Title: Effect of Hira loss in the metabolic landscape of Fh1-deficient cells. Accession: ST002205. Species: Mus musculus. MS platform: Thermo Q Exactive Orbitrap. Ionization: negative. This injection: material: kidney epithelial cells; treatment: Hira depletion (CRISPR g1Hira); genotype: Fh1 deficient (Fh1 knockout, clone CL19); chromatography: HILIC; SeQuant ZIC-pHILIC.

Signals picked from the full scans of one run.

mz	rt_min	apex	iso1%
134.865	2.51	1.0e5	-
267.110	2.51	9.9e4	-
176.818	2.51	9.8e4	-
163.040	2.51	9.3e4	-
143.916	2.51	8.4e4	-
221.155	2.51	7.7e4	-
776.546	2.51	7.7e4	-
279.234	2.51	7.6e4	-
386.183	2.53	5.8e5	21
152.072	2.53	5.3e5	-
106.041	2.53	3.9e5	-
763.563	2.53	3.6e5	-
83.025	2.53	3.1e5	-
210.077	2.53	3.1e5	-
194.119	2.53	2.7e5	-
109.041	2.53	2.6e5	-
311.170	2.53	2.3e5	-
325.157	2.53	2.3e5	23
325.185	2.53	2.1e5	-
227.202	2.53	2.0e5	-
130.931	2.53	1.7e5	-
273.077	2.53	1.5e5	-
198.955	2.53	1.4e5	-
219.114	2.53	1.1e5	-
211.098	2.53	9.4e4	-
92.026	2.53	8.1e4	-
556.327	2.55	8.5e5	-
225.077	2.55	8.3e5	-
436.285	2.55	7.7e5	-
227.093	2.55	7.1e5	-
114.936	2.55	4.9e5	-
584.359	2.55	4.2e5	-
582.343	2.55	3.6e5	-
252.136	2.55	3.5e5	-
621.306	2.55	2.9e5	-
480.311	2.55	2.7e5	-
116.935	2.55	2.2e5	-
307.167	2.55	1.7e5	-
385.151	2.55	1.7e5	-
258.114	2.55	1.2e5	-
270.099	2.55	1.2e5	-
197.082	2.55	1.1e5	-
181.087	2.55	1.0e5	-
134.047	2.57	9.1e5	-
185.046	2.57	8.4e5	-
205.051	2.57	8.2e5	-
236.094	2.57	7.9e5	-
254.104	2.57	7.6e5	-
110.025	2.57	7.2e5	-
243.088	2.57	7.2e5	-
224.093	2.57	6.9e5	-
260.130	2.57	6.8e5	-
157.087	2.57	6.8e5	-
143.072	2.57	6.4e5	-
153.072	2.57	6.1e5	-
597.306	2.57	6.0e5	-
265.149	2.57	6.0e5	-
170.082	2.57	5.9e5	-
187.061	2.57	5.6e5	-
99.056	2.57	4.4e5	-
117.056	2.57	4.3e5	-
159.066	2.57	4.2e5	-
131.072	2.57	4.2e5	-
123.057	2.57	4.2e5	-
344.151	2.57	4.0e5	-
240.088	2.57	3.7e5	-
215.093	2.57	3.7e5	-
173.119	2.57	3.4e5	-
125.900	2.57	3.3e5	-
114.020	2.57	3.2e5	-
159.103	2.57	3.2e5	-
242.104	2.57	2.8e5	-
79.956	2.57	2.0e5	-
231.088	2.57	1.7e5	-
245.104	2.57	1.5e5	-
187.098	2.57	1.5e5	-
79.956	2.57	1.4e5	-
161.082	2.57	1.4e5	-
223.109	2.57	1.3e5	-
180.067	2.57	1.2e5	-
111.045	2.57	1.1e5	-
196.062	2.57	1.0e5	-
85.029	2.59	7.4e5	-
222.045	2.59	5.7e5	-
156.067	2.59	5.6e5	-
217.120	2.59	4.9e5	-
201.077	2.59	4.3e5	-
504.192	2.59	2.1e5	-
127.040	2.59	1.9e5	-
125.899	2.59	1.8e5	-
125.036	2.59	1.8e5	-
127.898	2.59	8.6e4	-
357.048	2.61	7.2e5	-
194.050	2.61	2.9e5	-
137.036	2.61	2.7e5	-
136.041	2.61	2.0e5	-
378.242	2.61	9.8e4	-
167.054	2.61	8.3e4	-
237.092	2.61	8.0e4	-
133.992	2.63	3.7e5	-
258.146	2.63	1.3e5	-
426.287	2.63	1.2e5	-
138.056	2.63	1.2e5	-
107.934	2.63	1.1e5	-
145.014	2.63	1.1e5	-
150.056	2.65	5.3e5	-
345.127	2.65	4.5e5	20
167.852	2.65	1.4e5	-
350.018	2.65	1.1e5	-
338.173	2.65	9.1e4	-
106.041	2.67	6.1e5	-
132.057	2.67	2.9e5	-
133.052	2.67	1.8e5	-
201.088	2.67	1.6e5	-
134.036	2.67	1.5e5	-
103.040	2.67	1.4e5	-
162.023	2.67	1.3e5	-
297.110	2.67	1.2e5	-
166.062	2.67	9.3e4	-
158.046	2.67	8.1e4	-
172.958	2.73	1.0e6	-
118.051	2.73	2.2e5	-
204.067	2.73	2.0e5	-
154.948	2.73	1.8e5	-
164.036	2.73	1.4e5	-
290.064	2.73	8.9e4	-
166.047	2.73	8.2e4	-
255.089	2.75	1.4e5	-
162.077	2.75	1.2e5	-
244.131	2.78	1.1e5	-
186.041	2.78	1.0e5	-
173.958	2.78	1.0e5	-
222.765	2.78	8.7e4	-
103.999	2.80	7.4e5	-
160.062	2.80	5.1e5	-
252.088	2.80	2.0e5	-
128.942	2.82	1.5e5	-
355.099	2.82	1.4e5	-
105.936	2.84	2.1e5	-
270.739	2.84	1.3e5	-
110.072	2.84	1.1e5	-
321.081	2.86	1.0e5	-
111.020	2.88	5.8e5	-
322.078	2.88	3.6e5	14
107.050	2.88	1.7e5	-
456.236	2.88	1.3e5	-
318.029	2.88	1.1e5	-
457.221	2.88	1.1e5	-
254.081	2.88	9.5e4	-
470.047	2.88	9.4e4	-
189.034	2.88	8.6e4	-
244.100	2.88	8.1e4	-
167.054	2.88	7.7e4	-
392.070	2.90	8.7e5	16
179.035	2.90	6.6e5	11
298.030	2.90	4.6e5	13
400.055	2.90	2.3e5	-
132.013	2.90	1.9e5	-
429.192	2.90	1.8e5	-
146.083	2.90	1.6e5	-
358.119	2.90	1.3e5	-
125.900	2.90	1.2e5	-
445.202	2.90	1.2e5	-
219.102	2.90	1.1e5	-
356.103	2.90	8.7e4	-
347.147	2.92	7.8e5	19
88.040	2.92	2.8e5	-
128.030	2.92	1.2e5	-
219.165	2.92	9.6e4	-
103.999	2.94	8.9e5	-
277.018	2.94	2.2e5	-
251.068	2.94	8.4e4	-
212.024	2.96	1.4e5	-
85.004	2.96	8.2e4	-
130.051	2.98	7.7e5	7
175.062	2.98	1.2e5	-
144.030	3.00	1.5e5	-
264.743	3.00	1.3e5	-
83.025	3.00	8.7e4	-
155.002	3.02	1.9e5	-
110.976	3.04	6.6e5	-
180.042	3.04	1.3e5	-
196.073	3.06	1.7e5	-
128.030	3.06	1.7e5	-
180.034	3.06	1.3e5	-
167.054	3.06	8.3e4	-
194.906	3.08	3.5e5	-
224.060	3.10	1.1e5	-
364.038	3.10	1.0e5	-
79.956	3.10	8.4e4	-
144.067	3.11	1.7e5	-
339.984	3.11	1.4e5	-
219.187	3.11	9.1e4	-
203.104	3.13	1.7e5	-
125.900	3.13	1.4e5	-
288.090	3.13	7.6e4	-
79.956	3.15	9.9e4	-
111.009	3.17	8.2e4	-
167.054	3.19	9.0e4	-
194.046	3.19	7.8e4	-
